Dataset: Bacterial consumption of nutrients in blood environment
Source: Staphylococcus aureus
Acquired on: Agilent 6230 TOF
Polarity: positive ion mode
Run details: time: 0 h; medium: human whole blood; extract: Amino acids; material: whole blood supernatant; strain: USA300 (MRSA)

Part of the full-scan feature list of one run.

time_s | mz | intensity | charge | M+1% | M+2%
139 | 182.107 | 1.3e4 | - | - | -
139 | 372.256 | 1.2e4 | - | - | -
139 | 247.111 | 1.1e4 | - | - | -
139 | 593.269 | 1.1e4 | - | - | -
139 | 428.372 | 8.5e3 | - | - | -
139 | 493.229 | 8.3e3 | - | - | -
140 | 175.003 | 3.4e4 | - | - | -
140 | 341.141 | 2.1e4 | - | - | -
140 | 311.045 | 1.7e4 | - | - | -
140 | 237.118 | 1.5e4 | - | - | -
140 | 168.095 | 1.0e4 | - | - | -
140 | 339.209 | 8.6e3 | - | - | -
140 | 312.238 | 7.9e3 | - | - | -
141 | 256.178 | 3.7e4 | 1 | 22 | -
141 | 482.277 | 3.4e4 | - | - | -
141 | 399.127 | 2.6e4 | - | - | -
141 | 522.230 | 1.4e4 | - | - | -
141 | 239.225 | 8.8e3 | - | - | -
142 | 435.210 | 1.1e4 | - | - | -
142 | 473.343 | 8.3e3 | - | - | -
142 | 575.417 | 7.7e3 | - | - | -
143 | 393.157 | 1.5e4 | - | - | -
143 | 369.114 | 1.0e4 | - | - | -
143 | 946.452 | 9.1e3 | - | - | -
144 | 512.096 | 4.4e4 | - | - | -
144 | 637.109 | 2.7e4 | - | - | -
144 | 588.463 | 1.8e4 | 1 | 49 | -
145 | 103.086 | 2.1e4 | - | - | -
145 | 154.067 | 1.2e4 | - | - | -
146 | 523.051 | 1.9e4 | - | - | -
146 | 624.342 | 1.4e4 | - | - | -
146 | 452.392 | 1.1e4 | - | - | -
146 | 528.414 | 1.0e4 | - | - | -
146 | 273.022 | 9.2e3 | - | - | -
146 | 746.041 | 8.7e3 | - | - | -
147 | 224.001 | 3.0e4 | - | - | -
147 | 398.037 | 1.6e4 | - | - | -
147 | 120.047 | 1.3e4 | - | - | -
147 | 474.032 | 1.3e4 | - | - | -
147 | 1023.106 | 1.1e4 | - | - | -
147 | 245.119 | 1.1e4 | - | - | -
147 | 599.046 | 1.0e4 | - | - | -
148 | 773.079 | 4.7e4 | 1 | 23 | 34
148 | 751.096 | 4.3e4 | 1 | 22 | 33
148 | 227.178 | 3.2e4 | - | - | -
148 | 876.114 | 2.7e4 | - | - | -
148 | 468.114 | 1.7e4 | - | - | -
148 | 292.067 | 1.5e4 | - | - | -
148 | 1001.125 | 1.4e4 | - | - | -
148 | 208.077 | 1.3e4 | - | - | -
148 | 878.117 | 1.0e4 | - | - | -
148 | 169.049 | 1.0e4 | - | - | -
148 | 204.093 | 9.8e3 | - | - | -
148 | 238.018 | 9.0e3 | - | - | -
149 | 186.072 | 2.8e4 | - | - | -
149 | 127.025 | 1.8e4 | - | - | -
149 | 177.148 | 1.4e4 | - | - | -
149 | 356.326 | 1.3e4 | - | - | -
149 | 172.062 | 1.1e4 | - | - | -
149 | 556.442 | 9.7e3 | - | - | -
150 | 222.103 | 1.9e4 | - | - | -
150 | 968.197 | 1.8e4 | - | - | -
150 | 644.553 | 1.2e4 | - | - | -
150 | 145.099 | 1.1e4 | - | - | -
150 | 479.292 | 8.0e3 | - | - | -
150 | 471.214 | 7.8e3 | - | - | -
151 | 843.183 | 1.7e4 | - | - | -
151 | 154.028 | 1.5e4 | - | - | -
151 | 990.177 | 1.3e4 | - | - | -
151 | 469.207 | 1.0e4 | - | - | -
151 | 633.159 | 1.0e4 | - | - | -
151 | 593.156 | 8.9e3 | - | - | -
151 | 337.125 | 8.6e3 | - | - | -
152 | 306.090 | 1.1e4 | - | - | -
152 | 408.357 | 1.0e4 | - | - | -
153 | 107.104 | 3.1e4 | - | - | -
153 | 149.115 | 1.5e4 | - | - | -
153 | 360.169 | 1.0e4 | - | - | -
153 | 1082.265 | 8.7e3 | - | - | -
154 | 466.116 | 3.0e4 | 1 | 27 | -
154 | 215.078 | 2.6e4 | - | - | -
154 | 261.041 | 2.4e4 | - | - | -
154 | 221.094 | 1.8e4 | - | - | -
154 | 314.304 | 1.2e4 | - | - | -
154 | 55.051 | 1.0e4 | - | - | -
155 | 597.291 | 3.2e4 | - | - | -
155 | 162.143 | 2.7e4 | - | - | -
155 | 438.301 | 1.5e4 | - | - | -
155 | 722.310 | 9.4e3 | - | - | -
155 | 181.109 | 8.4e3 | - | - | -
155 | 280.158 | 8.3e3 | - | - | -
155 | 528.309 | 7.7e3 | - | - | -
156 | 114.091 | 2.7e4 | - | - | -
156 | 159.041 | 2.1e4 | - | - | -
156 | 300.206 | 2.0e4 | - | - | -
156 | 284.297 | 1.5e4 | - | - | -
156 | 879.283 | 1.4e4 | - | - | -
156 | 57.069 | 1.2e4 | - | - | -
156 | 181.049 | 1.2e4 | - | - | -
156 | 259.186 | 7.6e3 | - | - | -
157 | 83.060 | 3.5e4 | - | - | -
157 | 346.060 | 3.5e4 | - | - | -
157 | 571.276 | 3.4e4 | 1 | 34 | -
157 | 305.164 | 3.3e4 | - | - | -
157 | 767.157 | 3.3e4 | 1 | 41 | -
157 | 73.068 | 3.0e4 | - | - | -
157 | 116.069 | 2.9e4 | - | - | -
157 | 199.182 | 2.7e4 | 1 | 21 | -
157 | 349.175 | 2.3e4 | - | - | -
157 | 381.195 | 1.8e4 | - | - | -
157 | 85.080 | 1.6e4 | - | - | -
157 | 256.267 | 1.6e4 | - | - | -
157 | 135.107 | 1.5e4 | - | - | -
157 | 423.214 | 1.4e4 | - | - | -
157 | 713.093 | 1.2e4 | - | - | -
157 | 93.090 | 1.1e4 | - | - | -
157 | 515.418 | 1.1e4 | - | - | -
157 | 70.065 | 9.7e3 | - | - | -
157 | 179.159 | 9.2e3 | - | - | -
157 | 203.076 | 8.5e3 | - | - | -
157 | 295.289 | 8.0e3 | - | - | -
158 | 148.128 | 4.6e4 | - | - | -
158 | 116.116 | 3.6e4 | - | - | -
158 | 384.350 | 3.2e4 | - | - | -
158 | 131.108 | 2.5e4 | - | - | -
158 | 130.090 | 2.5e4 | - | - | -
158 | 410.052 | 2.0e4 | - | - | -
158 | 593.265 | 1.6e4 | - | - | -
158 | 504.315 | 1.3e4 | - | - | -
158 | 280.265 | 1.3e4 | - | - | -
158 | 161.134 | 1.2e4 | - | - | -
158 | 395.211 | 1.2e4 | - | - | -
158 | 342.331 | 1.2e4 | - | - | -
158 | 718.352 | 1.1e4 | - | - | -
158 | 490.227 | 9.9e3 | - | - | -
158 | 174.143 | 8.9e3 | - | - | -
158 | 235.151 | 8.6e3 | - | - | -
158 | 500.283 | 8.2e3 | - | - | -
158 | 369.158 | 8.1e3 | - | - | -
158 | 273.174 | 8.0e3 | - | - | -
158 | 246.221 | 7.8e3 | - | - | -
159 | 200.105 | 3.7e4 | - | - | -
159 | 226.121 | 3.6e4 | - | - | -
159 | 399.300 | 2.7e4 | - | - | -
159 | 202.086 | 1.6e4 | - | - | -
159 | 412.048 | 1.1e4 | - | - | -
159 | 90.089 | 1.1e4 | - | - | -
159 | 295.208 | 9.1e3 | - | - | -
159 | 377.329 | 9.0e3 | - | - | -
159 | 339.205 | 8.9e3 | - | - | -
159 | 450.285 | 7.8e3 | - | - | -
160 | 230.117 | 2.6e4 | - | - | -
160 | 228.200 | 2.0e4 | - | - | -
160 | 123.095 | 1.6e4 | - | - | -
160 | 483.407 | 9.9e3 | - | - | -
160 | 520.434 | 8.5e3 | - | - | -
161 | 137.057 | 3.7e4 | - | - | -
161 | 199.110 | 3.5e4 | - | - | -
161 | 144.118 | 1.1e4 | - | - | -
161 | 230.174 | 7.7e3 | - | - | -
162 | 120.047 | 1.6e4 | - | - | -
163 | 300.267 | 2.8e4 | 1 | 20 | -
163 | 523.051 | 2.7e4 | - | - | -
163 | 356.327 | 1.8e4 | - | - | -
163 | 746.041 | 1.1e4 | - | - | -
163 | 245.118 | 1.1e4 | - | - | -
164 | 284.104 | 2.3e4 | - | - | -
164 | 90.085 | 8.9e3 | - | - | -
165 | 876.113 | 2.7e4 | 1 | 28 | 38
165 | 225.095 | 1.9e4 | - | - | -
165 | 1023.105 | 1.7e4 | - | - | -
165 | 292.068 | 1.7e4 | - | - | -
165 | 273.022 | 1.1e4 | - | - | -
165 | 172.065 | 1.0e4 | - | - | -
165 | 474.032 | 1.0e4 | - | - | -
165 | 1018.150 | 8.9e3 | - | - | -
165 | 599.047 | 8.4e3 | - | - | -
165 | 648.065 | 8.1e3 | - | - | -
166 | 751.097 | 4.5e4 | 1 | 24 | 33
166 | 148.005 | 2.8e4 | - | - | -
166 | 398.037 | 2.4e4 | - | - | -
166 | 143.050 | 2.1e4 | - | - | -
166 | 468.391 | 1.3e4 | - | - | -
166 | 1001.123 | 1.3e4 | - | - | -
166 | 227.112 | 9.4e3 | - | - | -
166 | 1143.161 | 9.3e3 | - | - | -
166 | 309.085 | 8.3e3 | - | - | -
166 | 490.323 | 8.2e3 | - | - | -
167 | 438.382 | 3.5e4 | 1 | 29 | -
167 | 186.069 | 2.2e4 | - | - | -
167 | 466.337 | 2.0e4 | - | - | -
167 | 185.068 | 1.7e4 | - | - | -
167 | 434.257 | 1.3e4 | - | - | -
168 | 968.196 | 1.8e4 | 1 | 34 | 36
168 | 843.183 | 1.8e4 | - | - | -
168 | 189.033 | 1.7e4 | - | - | -
168 | 229.114 | 1.1e4 | - | - | -
168 | 208.080 | 1.1e4 | - | - | -
168 | 470.373 | 7.8e3 | - | - | -
169 | 614.488 | 1.6e4 | - | - | -
